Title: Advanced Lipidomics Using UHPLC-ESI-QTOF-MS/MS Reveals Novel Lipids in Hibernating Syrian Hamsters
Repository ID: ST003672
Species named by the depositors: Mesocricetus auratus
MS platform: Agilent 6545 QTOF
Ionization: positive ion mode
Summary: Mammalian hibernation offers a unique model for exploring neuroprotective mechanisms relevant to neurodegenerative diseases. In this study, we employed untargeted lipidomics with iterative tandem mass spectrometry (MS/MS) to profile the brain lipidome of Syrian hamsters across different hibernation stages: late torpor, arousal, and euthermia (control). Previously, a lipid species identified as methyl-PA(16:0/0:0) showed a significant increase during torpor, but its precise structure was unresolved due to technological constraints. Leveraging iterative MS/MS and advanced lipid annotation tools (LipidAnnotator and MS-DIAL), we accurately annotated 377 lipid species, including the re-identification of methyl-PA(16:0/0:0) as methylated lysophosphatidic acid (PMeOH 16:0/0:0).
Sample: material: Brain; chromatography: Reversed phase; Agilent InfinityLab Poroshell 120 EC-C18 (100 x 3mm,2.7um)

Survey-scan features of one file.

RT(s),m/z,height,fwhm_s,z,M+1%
67,520.335,4.8e2,6,-,-
67,505.384,4.6e2,4,-,-
67,271.201,6.9e2,3,-,-
67,414.321,5.9e2,14,-,-
67,337.273,5.1e2,15,-,-
67,110.071,1.4e3,10,-,-
67,341.263,9.5e2,19,-,-
67,368.301,5.7e2,3,-,-
67,281.211,5.5e2,19,-,-
67,135.044,4.2e2,8,-,-
68,305.000,5.1e2,17,-,-
68,130.087,1.0e3,16,-,-
68,103.131,5.9e2,7,-,-
68,198.185,4.3e2,22,-,-
68,156.076,1.4e3,35,-,-
68,417.295,1.2e3,15,-,-
68,383.252,7.4e2,6,-,-
68,343.296,7.1e2,12,-,-
68,465.262,6.0e2,10,-,-
69,147.114,7.2e2,23,-,-
69,374.273,6.7e2,15,-,-
69,497.308,6.3e2,4,-,-
69,599.389,5.2e2,5,-,-
69,487.347,4.4e2,13,-,-
70,339.261,1.2e3,12,-,-
70,358.278,9.2e2,5,-,-
70,102.092,5.0e2,16,-,-
70,277.216,1.8e3,8,-,-
70,265.216,1.5e3,4,-,-
70,283.227,1.2e3,5,-,-
70,305.208,9.1e2,3,-,-
70,488.367,6.9e2,5,-,-
70,179.142,5.6e2,2,-,-
70,253.216,5.4e2,21,-,-
70,489.369,1.5e3,3,1,28
70,408.368,4.5e2,24,-,-
71,449.314,9.1e2,3,-,-
71,330.265,7.9e2,5,-,-
71,325.236,4.4e2,5,-,-
72,442.345,7.6e2,2,-,-
